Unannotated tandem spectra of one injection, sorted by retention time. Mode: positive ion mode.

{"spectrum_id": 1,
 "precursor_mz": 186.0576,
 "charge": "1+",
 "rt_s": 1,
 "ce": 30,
 "ions": [[93.057,1],[106.065,6],[168.048,2],[186.058,100]]}

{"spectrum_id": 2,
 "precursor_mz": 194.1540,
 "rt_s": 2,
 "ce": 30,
 "ions": [[84.044,1],[98.060,1],[135.044,7],[194.154,100]]}

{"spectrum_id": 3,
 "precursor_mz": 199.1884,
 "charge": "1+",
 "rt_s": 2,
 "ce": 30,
 "ions": [[74.096,2],[80.948,1],[100.076,1],[199.189,100]]}

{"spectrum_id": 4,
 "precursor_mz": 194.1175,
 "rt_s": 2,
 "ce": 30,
 "ions": [[98.060,6],[104.070,4],[135.044,36],[194.119,100]]}

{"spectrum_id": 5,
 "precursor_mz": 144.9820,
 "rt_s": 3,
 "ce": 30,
 "ions": [[84.959,7],[121.966,100],[132.936,8]]}

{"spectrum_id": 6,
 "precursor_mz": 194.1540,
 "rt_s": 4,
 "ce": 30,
 "ions": [[98.060,1],[135.044,7],[194.154,100]]}

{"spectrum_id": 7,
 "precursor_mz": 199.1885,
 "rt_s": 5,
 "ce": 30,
 "ions": [[74.096,3],[80.948,1],[100.076,1],[199.189,100]]}

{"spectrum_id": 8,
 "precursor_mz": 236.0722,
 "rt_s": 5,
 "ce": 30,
 "ions": [[95.049,4],[104.071,100],[133.103,4],[135.083,4],[138.908,3],[141.000,8],[171.119,18],[218.137,8],[219.048,37]]}

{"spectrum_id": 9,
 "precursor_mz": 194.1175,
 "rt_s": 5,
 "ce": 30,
 "ions": [[98.060,9],[104.070,4],[135.044,35],[194.120,100]]}

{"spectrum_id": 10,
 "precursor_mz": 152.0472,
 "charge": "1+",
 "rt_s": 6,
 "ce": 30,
 "ions": [[124.087,1],[152.047,100]]}

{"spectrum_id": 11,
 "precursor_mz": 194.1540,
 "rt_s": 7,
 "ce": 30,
 "ions": [[98.060,1],[135.044,8],[194.154,100]]}

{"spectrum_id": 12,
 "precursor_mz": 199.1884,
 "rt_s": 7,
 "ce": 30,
 "ions": [[74.096,2],[80.948,1],[100.076,1],[199.189,100]]}

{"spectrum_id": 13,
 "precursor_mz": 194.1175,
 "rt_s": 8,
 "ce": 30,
 "ions": [[98.060,8],[135.044,40],[194.119,100]]}

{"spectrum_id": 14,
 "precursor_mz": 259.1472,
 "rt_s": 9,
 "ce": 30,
 "ions": [[80.948,100],[82.945,23],[150.846,11],[218.754,21]]}

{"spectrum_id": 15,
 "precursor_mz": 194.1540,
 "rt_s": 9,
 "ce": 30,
 "ions": [[84.044,1],[98.060,1],[135.044,8],[194.154,100]]}

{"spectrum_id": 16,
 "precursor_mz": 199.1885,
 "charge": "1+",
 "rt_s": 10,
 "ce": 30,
 "ions": [[74.096,2],[80.948,1],[100.076,1],[199.189,100]]}

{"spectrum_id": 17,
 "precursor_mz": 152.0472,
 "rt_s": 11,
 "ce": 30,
 "ions": [[97.011,1],[107.959,1],[110.071,1],[124.076,1],[152.047,100]]}

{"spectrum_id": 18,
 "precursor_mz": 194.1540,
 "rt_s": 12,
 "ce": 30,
 "ions": [[98.060,1],[135.044,7],[194.154,100]]}

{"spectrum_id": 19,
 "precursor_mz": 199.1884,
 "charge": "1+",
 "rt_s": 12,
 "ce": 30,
 "ions": [[74.096,2],[80.948,1],[100.076,1],[199.189,100]]}

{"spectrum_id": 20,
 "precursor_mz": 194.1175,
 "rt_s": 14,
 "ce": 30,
 "ions": [[98.060,6],[135.044,32],[194.119,100]]}

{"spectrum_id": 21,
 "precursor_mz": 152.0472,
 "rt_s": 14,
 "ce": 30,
 "ions": [[82.929,1],[124.087,2],[152.047,100]]}

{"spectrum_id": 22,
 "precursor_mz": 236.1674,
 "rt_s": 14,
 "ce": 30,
 "ions": [[83.014,3],[104.071,100],[133.104,9],[141.001,4],[171.120,22],[219.006,7],[219.047,39],[236.167,41]]}

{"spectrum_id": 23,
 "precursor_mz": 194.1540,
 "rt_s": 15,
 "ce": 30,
 "ions": [[98.060,1],[135.044,7],[194.154,100]]}

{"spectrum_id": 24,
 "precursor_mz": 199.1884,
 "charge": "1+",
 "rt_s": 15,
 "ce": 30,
 "ions": [[74.096,2],[80.948,1],[100.076,1],[199.189,100]]}

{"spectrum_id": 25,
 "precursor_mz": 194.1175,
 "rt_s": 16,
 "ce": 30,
 "ions": [[84.044,3],[98.060,6],[104.070,2],[135.044,30],[194.119,100]]}

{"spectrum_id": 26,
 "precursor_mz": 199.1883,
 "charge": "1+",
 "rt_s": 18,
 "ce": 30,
 "ions": [[74.096,3],[80.948,1],[100.075,1],[199.189,100]]}

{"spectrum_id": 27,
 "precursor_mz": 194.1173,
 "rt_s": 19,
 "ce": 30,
 "ions": [[98.060,6],[135.044,32],[194.119,100]]}

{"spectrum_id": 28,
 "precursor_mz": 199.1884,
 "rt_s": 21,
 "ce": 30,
 "ions": [[74.096,2],[80.948,1],[100.076,1],[199.189,100]]}

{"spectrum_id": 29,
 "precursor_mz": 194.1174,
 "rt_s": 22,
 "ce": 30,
 "ions": [[98.060,7],[104.070,5],[135.044,34],[194.119,100]]}

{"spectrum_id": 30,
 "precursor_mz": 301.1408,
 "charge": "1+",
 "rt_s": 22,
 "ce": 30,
 "ions": [[70.508,2],[80.948,4],[98.489,1],[126.708,1],[216.650,6],[242.981,2],[301.143,100]]}

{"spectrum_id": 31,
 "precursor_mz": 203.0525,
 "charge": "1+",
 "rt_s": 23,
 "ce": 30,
 "ions": [[70.065,2],[88.087,1],[116.070,2],[143.032,1],[203.053,100]]}

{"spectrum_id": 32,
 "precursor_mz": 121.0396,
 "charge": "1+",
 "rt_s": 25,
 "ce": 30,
 "ions": [[93.045,48],[121.040,100]]}

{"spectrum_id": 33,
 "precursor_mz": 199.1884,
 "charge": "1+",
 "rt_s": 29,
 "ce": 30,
 "ions": [[74.097,2],[83.086,1],[100.076,1],[199.189,100]]}

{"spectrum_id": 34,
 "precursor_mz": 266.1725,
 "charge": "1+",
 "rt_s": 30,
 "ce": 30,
 "ions": [[217.024,1],[266.173,100]]}

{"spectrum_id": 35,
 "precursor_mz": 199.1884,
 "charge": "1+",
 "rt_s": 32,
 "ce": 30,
 "ions": [[74.096,2],[100.076,1],[199.189,100]]}

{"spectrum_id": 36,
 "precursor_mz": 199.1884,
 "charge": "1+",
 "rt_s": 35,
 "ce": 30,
 "ions": [[74.096,2],[100.076,1],[199.189,100]]}

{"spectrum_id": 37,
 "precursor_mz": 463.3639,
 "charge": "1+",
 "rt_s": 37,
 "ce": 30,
 "ions": [[88.112,100],[376.259,1],[463.364,2]]}

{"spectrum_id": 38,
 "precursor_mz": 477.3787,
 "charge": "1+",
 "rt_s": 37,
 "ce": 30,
 "ions": [[102.128,100],[376.259,2],[477.379,2]]}

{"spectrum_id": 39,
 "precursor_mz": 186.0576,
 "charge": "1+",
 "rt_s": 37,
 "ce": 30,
 "ions": [[93.057,1],[106.065,6],[168.048,3],[186.058,100]]}

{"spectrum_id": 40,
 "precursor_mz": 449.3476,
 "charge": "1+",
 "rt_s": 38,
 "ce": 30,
 "ions": [[74.096,100],[376.259,20],[449.349,8]]}

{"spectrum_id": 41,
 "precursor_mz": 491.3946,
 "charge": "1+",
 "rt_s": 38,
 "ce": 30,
 "ions": [[74.096,4],[116.143,100],[213.883,1]]}

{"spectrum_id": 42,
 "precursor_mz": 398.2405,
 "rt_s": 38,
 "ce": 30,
 "ions": [[398.120,1],[398.241,100],[398.364,1]]}

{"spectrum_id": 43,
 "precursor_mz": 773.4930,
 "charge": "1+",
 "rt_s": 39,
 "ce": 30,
 "ions": [[398.241,100]]}

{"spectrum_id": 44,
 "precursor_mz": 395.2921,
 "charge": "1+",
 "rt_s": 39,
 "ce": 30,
 "ions": [[295.193,2],[304.192,2],[377.262,3],[378.265,100]]}

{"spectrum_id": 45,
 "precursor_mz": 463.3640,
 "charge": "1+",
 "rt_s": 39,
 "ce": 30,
 "ions": [[88.112,100],[376.260,1],[463.363,3]]}

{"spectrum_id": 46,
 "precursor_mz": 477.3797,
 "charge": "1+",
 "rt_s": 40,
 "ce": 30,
 "ions": [[102.128,100]]}

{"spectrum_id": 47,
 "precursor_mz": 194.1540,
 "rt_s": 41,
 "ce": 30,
 "ions": [[98.060,1],[135.044,7],[194.154,100]]}

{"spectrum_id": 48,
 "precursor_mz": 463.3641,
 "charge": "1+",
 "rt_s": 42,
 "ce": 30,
 "ions": [[88.112,100],[376.262,1],[463.365,3]]}

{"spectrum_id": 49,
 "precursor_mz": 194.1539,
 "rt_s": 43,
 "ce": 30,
 "ions": [[98.060,1],[135.044,7],[194.154,100]]}

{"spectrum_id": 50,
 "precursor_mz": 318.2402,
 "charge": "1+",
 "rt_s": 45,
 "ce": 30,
 "ions": [[300.230,1],[318.240,100]]}

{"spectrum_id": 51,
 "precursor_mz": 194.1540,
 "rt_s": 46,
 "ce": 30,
 "ions": [[98.060,1],[135.044,7],[194.154,100]]}

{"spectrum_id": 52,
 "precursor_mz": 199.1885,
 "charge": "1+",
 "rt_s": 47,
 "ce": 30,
 "ions": [[74.096,2],[80.948,1],[100.076,1],[199.189,100]]}

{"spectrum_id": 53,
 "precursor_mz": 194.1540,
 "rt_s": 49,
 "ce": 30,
 "ions": [[84.044,1],[98.060,1],[135.044,7],[194.154,100]]}

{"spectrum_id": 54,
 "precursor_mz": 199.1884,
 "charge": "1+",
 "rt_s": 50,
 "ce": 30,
 "ions": [[74.097,2],[80.948,1],[100.076,1],[199.189,100]]}

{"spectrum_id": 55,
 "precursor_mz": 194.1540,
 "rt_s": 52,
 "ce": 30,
 "ions": [[98.060,1],[135.044,7],[194.154,100]]}

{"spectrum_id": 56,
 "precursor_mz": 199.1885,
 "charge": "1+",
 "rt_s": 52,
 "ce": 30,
 "ions": [[74.096,2],[80.948,1],[100.076,1],[199.189,100]]}

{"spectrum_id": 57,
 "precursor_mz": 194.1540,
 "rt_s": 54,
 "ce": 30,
 "ions": [[98.060,1],[135.044,6],[194.154,100]]}

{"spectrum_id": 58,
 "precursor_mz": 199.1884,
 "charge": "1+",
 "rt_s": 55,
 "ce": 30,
 "ions": [[74.097,2],[80.948,1],[199.189,100]]}

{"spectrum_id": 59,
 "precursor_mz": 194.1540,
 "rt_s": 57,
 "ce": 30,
 "ions": [[98.060,1],[135.044,8],[194.154,100]]}

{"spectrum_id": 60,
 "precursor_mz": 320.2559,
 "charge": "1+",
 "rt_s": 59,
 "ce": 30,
 "ions": [[80.060,1],[80.065,1],[80.948,1],[218.999,1],[320.256,100]]}

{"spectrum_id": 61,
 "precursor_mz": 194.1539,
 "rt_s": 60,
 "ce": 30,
 "ions": [[98.060,1],[135.044,7],[194.154,100]]}

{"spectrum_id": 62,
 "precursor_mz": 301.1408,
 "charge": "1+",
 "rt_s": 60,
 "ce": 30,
 "ions": [[219.001,2],[301.142,100]]}

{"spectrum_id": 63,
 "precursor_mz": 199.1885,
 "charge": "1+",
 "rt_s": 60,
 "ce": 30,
 "ions": [[74.097,2],[80.948,1],[100.076,1],[199.189,100]]}

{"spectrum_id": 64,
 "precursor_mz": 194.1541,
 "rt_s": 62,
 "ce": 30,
 "ions": [[98.060,1],[135.044,7],[194.154,100]]}

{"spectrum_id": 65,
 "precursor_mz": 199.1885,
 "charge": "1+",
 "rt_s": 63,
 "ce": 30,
 "ions": [[74.096,2],[80.948,1],[100.076,1],[199.189,100]]}

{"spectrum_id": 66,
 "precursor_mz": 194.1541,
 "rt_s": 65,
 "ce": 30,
 "ions": [[98.060,2],[104.070,1],[135.044,8],[194.154,100]]}

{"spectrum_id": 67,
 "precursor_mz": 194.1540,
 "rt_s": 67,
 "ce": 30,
 "ions": [[98.060,1],[135.044,6],[194.154,100]]}

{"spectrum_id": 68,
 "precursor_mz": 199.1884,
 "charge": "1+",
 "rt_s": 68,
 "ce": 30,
 "ions": [[74.096,2],[80.948,1],[82.945,1],[199.189,100]]}

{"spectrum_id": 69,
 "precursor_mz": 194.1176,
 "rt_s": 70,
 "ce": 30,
 "ions": [[98.060,7],[135.044,37],[194.119,100]]}

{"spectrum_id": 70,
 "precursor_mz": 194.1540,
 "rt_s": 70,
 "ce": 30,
 "ions": [[98.060,1],[104.071,1],[135.044,8],[194.154,100]]}

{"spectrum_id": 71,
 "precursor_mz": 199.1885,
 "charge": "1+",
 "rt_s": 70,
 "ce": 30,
 "ions": [[74.096,3],[80.948,1],[100.076,1],[199.189,100]]}

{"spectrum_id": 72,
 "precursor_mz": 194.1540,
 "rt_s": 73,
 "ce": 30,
 "ions": [[98.060,2],[135.044,8],[194.154,100]]}

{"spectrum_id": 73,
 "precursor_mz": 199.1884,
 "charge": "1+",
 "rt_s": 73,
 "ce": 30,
 "ions": [[74.096,2],[100.075,1],[199.189,100]]}

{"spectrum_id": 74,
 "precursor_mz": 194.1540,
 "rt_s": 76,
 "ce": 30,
 "ions": [[98.060,1],[135.044,7],[194.154,100]]}

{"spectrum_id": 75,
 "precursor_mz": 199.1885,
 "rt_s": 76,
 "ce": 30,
 "ions": [[74.096,2],[80.948,1],[100.075,1],[199.189,100]]}

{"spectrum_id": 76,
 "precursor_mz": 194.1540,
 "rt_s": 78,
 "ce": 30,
 "ions": [[98.060,1],[135.044,7],[194.154,100]]}

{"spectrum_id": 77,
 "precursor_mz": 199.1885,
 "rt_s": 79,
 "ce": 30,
 "ions": [[74.096,2],[80.948,1],[100.075,1],[199.189,100]]}

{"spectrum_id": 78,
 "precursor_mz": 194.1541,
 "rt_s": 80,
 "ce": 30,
 "ions": [[98.060,2],[104.071,1],[135.044,7],[194.154,100]]}

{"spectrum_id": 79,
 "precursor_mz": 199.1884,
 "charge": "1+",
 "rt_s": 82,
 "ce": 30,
 "ions": [[74.096,3],[80.948,1],[82.945,1],[100.076,1],[199.189,100]]}

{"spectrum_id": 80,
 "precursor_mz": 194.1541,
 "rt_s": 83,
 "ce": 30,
 "ions": [[84.044,1],[98.060,2],[135.044,7],[194.154,100]]}

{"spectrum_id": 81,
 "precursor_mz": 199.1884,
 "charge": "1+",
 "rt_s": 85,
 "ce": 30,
 "ions": [[74.097,2],[80.948,1],[100.076,1],[199.189,100]]}

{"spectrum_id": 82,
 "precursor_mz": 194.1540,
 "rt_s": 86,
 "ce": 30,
 "ions": [[98.060,1],[104.071,1],[135.044,7],[194.154,100]]}

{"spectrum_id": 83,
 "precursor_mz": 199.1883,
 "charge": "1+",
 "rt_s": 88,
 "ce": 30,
 "ions": [[74.096,2],[80.948,2],[100.076,1],[199.189,100]]}

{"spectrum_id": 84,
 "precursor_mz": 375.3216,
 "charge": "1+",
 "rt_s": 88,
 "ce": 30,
 "ions": [[79.054,62],[80.948,81],[107.085,87],[109.100,63],[135.081,59],[172.132,73],[173.117,100],[216.880,96],[300.762,60]]}

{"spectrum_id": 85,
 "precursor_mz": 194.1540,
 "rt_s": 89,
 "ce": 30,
 "ions": [[98.060,2],[135.044,6],[194.154,100]]}

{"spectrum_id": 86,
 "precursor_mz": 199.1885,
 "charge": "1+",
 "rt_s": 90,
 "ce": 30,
 "ions": [[74.096,2],[80.948,1],[82.945,1],[199.189,100]]}

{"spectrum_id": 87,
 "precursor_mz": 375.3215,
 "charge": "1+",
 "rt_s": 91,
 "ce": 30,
 "ions": [[80.948,100],[109.069,27],[218.998,57],[278.220,28]]}

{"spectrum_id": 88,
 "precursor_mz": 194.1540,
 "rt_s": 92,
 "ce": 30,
 "ions": [[98.060,2],[104.071,1],[135.044,6],[194.154,100]]}

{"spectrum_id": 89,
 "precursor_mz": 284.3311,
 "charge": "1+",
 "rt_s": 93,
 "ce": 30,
 "ions": [[71.079,1],[71.084,1],[284.331,100]]}

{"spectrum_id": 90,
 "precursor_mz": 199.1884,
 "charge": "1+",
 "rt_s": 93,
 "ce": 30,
 "ions": [[74.096,2],[80.948,1],[82.945,1],[100.076,1],[199.189,100]]}

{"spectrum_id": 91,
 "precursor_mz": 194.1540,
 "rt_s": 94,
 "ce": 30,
 "ions": [[98.060,1],[135.044,6],[194.154,100]]}

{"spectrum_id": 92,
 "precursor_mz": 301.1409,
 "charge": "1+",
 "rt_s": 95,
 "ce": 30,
 "ions": [[214.107,4],[301.142,100]]}

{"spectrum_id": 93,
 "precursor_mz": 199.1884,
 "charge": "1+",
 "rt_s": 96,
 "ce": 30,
 "ions": [[74.096,3],[80.948,1],[82.945,1],[199.189,100]]}

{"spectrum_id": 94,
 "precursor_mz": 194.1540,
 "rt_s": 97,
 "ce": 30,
 "ions": [[98.060,1],[135.044,7],[194.154,100]]}

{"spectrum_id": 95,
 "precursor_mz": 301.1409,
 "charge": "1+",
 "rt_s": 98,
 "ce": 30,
 "ions": [[80.947,1],[301.142,100]]}

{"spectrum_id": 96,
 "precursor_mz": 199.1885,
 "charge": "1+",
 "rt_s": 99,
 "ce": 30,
 "ions": [[74.096,2],[80.948,1],[82.945,1],[100.076,1],[199.189,100]]}

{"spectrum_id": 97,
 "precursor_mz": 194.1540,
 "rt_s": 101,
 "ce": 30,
 "ions": [[98.060,2],[135.044,6],[194.154,100]]}

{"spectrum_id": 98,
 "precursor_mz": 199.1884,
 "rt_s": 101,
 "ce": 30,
 "ions": [[74.096,2],[100.076,1],[199.189,100]]}

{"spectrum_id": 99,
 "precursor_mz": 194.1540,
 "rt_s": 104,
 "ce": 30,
 "ions": [[98.060,1],[104.070,1],[135.044,7],[194.154,100]]}

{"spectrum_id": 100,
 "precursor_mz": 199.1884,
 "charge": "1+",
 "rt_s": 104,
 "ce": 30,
 "ions": [[74.096,2],[80.948,1],[100.075,1],[199.189,100]]}

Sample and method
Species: Homo sapiens
MS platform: Thermo Q Exactive HF hybrid Orbitrap
Run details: mass range: lowmz; time: 6 days; genotype: HADHA mutant; treatment: fatty acid supplementation; material: iPSC-derived cardiomyocytes; method: reversed phase C18, positive mode
Study: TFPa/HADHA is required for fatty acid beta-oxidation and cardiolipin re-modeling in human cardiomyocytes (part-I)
